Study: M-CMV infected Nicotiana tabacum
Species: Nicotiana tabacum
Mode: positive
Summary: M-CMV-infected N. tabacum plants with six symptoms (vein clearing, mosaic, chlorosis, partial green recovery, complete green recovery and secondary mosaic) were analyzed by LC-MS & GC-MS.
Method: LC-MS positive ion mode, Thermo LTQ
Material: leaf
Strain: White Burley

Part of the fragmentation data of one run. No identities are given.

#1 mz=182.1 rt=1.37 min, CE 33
>30%: 164.9
10-30%: 136.0
<10%: 134.1

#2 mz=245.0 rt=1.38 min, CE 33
>30%: 112.8

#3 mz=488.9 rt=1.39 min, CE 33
>30%: 245.0

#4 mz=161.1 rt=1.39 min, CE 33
>30%: 143.9
10-30%: 106.8 131.9
<10%: 106.0 118.1 130.0 133.1 142.9 146.0 161.1

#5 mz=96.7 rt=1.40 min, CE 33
>30%: 96.9
<10%: 54.9

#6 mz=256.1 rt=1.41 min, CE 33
>30%: 239.0
<10%: 237.3

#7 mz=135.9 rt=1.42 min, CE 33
>30%: 118.9 136.0
10-30%: 88.9
<10%: 90.0 107.0 108.0 117.0

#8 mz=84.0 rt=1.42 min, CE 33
>30%: 83.9

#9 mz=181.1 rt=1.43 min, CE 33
>30%: 133.1 134.0
10-30%: 135.0 163.0
<10%: 132.1 136.1 149.0 161.0 162.1 164.2

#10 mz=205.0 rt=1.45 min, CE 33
>30%: 187.3 188.0
<10%: 149.0 169.1 170.1 186.1

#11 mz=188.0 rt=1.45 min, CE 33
>30%: 170.0
<10%: 171.1

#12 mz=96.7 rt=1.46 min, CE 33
>30%: 96.8
<10%: 68.9

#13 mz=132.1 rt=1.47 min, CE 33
>30%: 85.9
<10%: 132.0

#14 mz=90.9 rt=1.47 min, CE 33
>30%: 89.9 90.8

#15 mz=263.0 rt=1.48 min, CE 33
>30%: 131.9
<10%: 86.0 173.0 187.0 230.9 245.3 249.0

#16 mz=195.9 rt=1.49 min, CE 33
>30%: 163.9
10-30%: 163.1
<10%: 133.0 149.1 167.1 168.1 177.1 178.1 179.1 181.9

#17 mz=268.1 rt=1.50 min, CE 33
>30%: 135.9
<10%: 88.9 136.9 249.1 250.2 251.0

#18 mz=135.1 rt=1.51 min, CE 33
>30%: 88.9
<10%: 135.0

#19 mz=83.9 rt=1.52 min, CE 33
>30%: 83.9
<10%: 83.1

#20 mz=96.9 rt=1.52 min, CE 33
>30%: 96.1 97.0

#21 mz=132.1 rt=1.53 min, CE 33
>30%: 85.9
<10%: 132.0

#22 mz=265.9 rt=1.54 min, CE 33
>30%: 132.1 135.0 176.2 190.1 233.9 247.3
10-30%: 219.1 221.2 251.0 257.6

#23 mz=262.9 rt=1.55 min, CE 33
>30%: 115.0 172.9 187.1 230.9
10-30%: 132.1 132.8 217.1 219.4 230.3 245.2

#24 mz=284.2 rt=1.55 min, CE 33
>30%: 152.0

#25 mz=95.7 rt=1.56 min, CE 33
>30%: 95.8
<10%: 66.9

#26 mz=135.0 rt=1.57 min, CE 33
>30%: 88.9
<10%: 135.0

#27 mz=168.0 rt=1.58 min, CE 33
>30%: 151.0
<10%: 135.0

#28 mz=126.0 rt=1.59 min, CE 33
>30%: 108.9
10-30%: 125.9
<10%: 107.1

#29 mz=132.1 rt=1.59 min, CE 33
>30%: 85.9
10-30%: 132.0
<10%: 112.9 113.9 115.0

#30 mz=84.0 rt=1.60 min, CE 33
>30%: 83.8
<10%: 82.8

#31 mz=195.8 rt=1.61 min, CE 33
>30%: 164.0
10-30%: 163.0
<10%: 167.1 177.1 178.1 179.1 181.1 181.8

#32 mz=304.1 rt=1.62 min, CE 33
>30%: 285.1 286.7
10-30%: 199.1
<10%: 111.1 257.2

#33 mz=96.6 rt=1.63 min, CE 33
>30%: 96.9
<10%: 68.9

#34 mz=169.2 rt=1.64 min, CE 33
>30%: 151.9
10-30%: 122.9
<10%: 102.0 141.0 150.2

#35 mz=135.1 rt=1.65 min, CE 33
>30%: 88.9
10-30%: 135.0
<10%: 107.0

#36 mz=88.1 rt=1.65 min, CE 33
>30%: 87.9
<10%: 70.9

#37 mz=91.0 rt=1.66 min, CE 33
>30%: 89.9 91.0

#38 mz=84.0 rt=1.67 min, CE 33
>30%: 83.9
<10%: 64.9

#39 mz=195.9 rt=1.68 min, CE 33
>30%: 163.9
10-30%: 163.2
<10%: 134.1 167.2 177.0 177.9 179.0 181.6

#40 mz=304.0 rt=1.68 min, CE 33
>30%: 286.8
10-30%: 199.0
<10%: 111.0 285.2 286.0

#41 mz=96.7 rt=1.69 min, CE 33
>30%: 96.9
<10%: 54.9 69.0

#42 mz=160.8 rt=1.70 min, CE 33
>30%: 144.0
10-30%: 87.9 107.0 132.0 143.0 161.1
<10%: 105.8 130.0 133.0 141.8

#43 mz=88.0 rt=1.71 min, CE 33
>30%: 87.9
<10%: 71.0

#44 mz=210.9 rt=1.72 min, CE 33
>30%: 177.8 193.0
<10%: 88.0 164.1 174.3 175.0 179.0 192.2 194.0 195.8

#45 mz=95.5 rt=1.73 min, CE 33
>30%: 66.9

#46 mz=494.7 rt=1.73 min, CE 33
>30%: 398.6 425.1 430.8 436.8 480.3
10-30%: 226.2 392.5 437.6 481.1 482.5

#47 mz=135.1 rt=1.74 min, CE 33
>30%: 89.0
10-30%: 135.0
<10%: 106.9 117.1

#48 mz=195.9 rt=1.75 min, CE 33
>30%: 163.8
<10%: 153.0 177.0 178.0 179.1 181.6

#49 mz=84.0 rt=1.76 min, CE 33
>30%: 83.9

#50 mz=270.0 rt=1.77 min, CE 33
>30%: 253.0
<10%: 87.9 251.2

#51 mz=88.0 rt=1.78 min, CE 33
>30%: 87.9
<10%: 71.0

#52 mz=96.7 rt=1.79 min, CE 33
>30%: 96.9
<10%: 55.0 68.8

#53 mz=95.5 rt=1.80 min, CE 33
>30%: 94.8 95.9

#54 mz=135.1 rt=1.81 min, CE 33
>30%: 88.9
10-30%: 135.1
<10%: 106.9 116.0 116.9

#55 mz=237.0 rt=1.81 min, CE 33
>30%: 219.0 220.1
10-30%: 159.1 163.1 218.1
<10%: 88.0 176.0 177.1 190.0 191.2

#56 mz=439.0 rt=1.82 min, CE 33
>30%: 220.1
10-30%: 174.0
<10%: 161.2 213.2

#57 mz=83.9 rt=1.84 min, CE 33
>30%: 83.9
<10%: 83.0

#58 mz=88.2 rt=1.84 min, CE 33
>30%: 87.9
<10%: 71.0

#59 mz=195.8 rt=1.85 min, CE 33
>30%: 163.9
10-30%: 163.0
<10%: 133.0 149.1 177.1 178.1 179.1 181.7

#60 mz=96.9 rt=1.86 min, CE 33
>30%: 96.9
<10%: 54.9 68.9
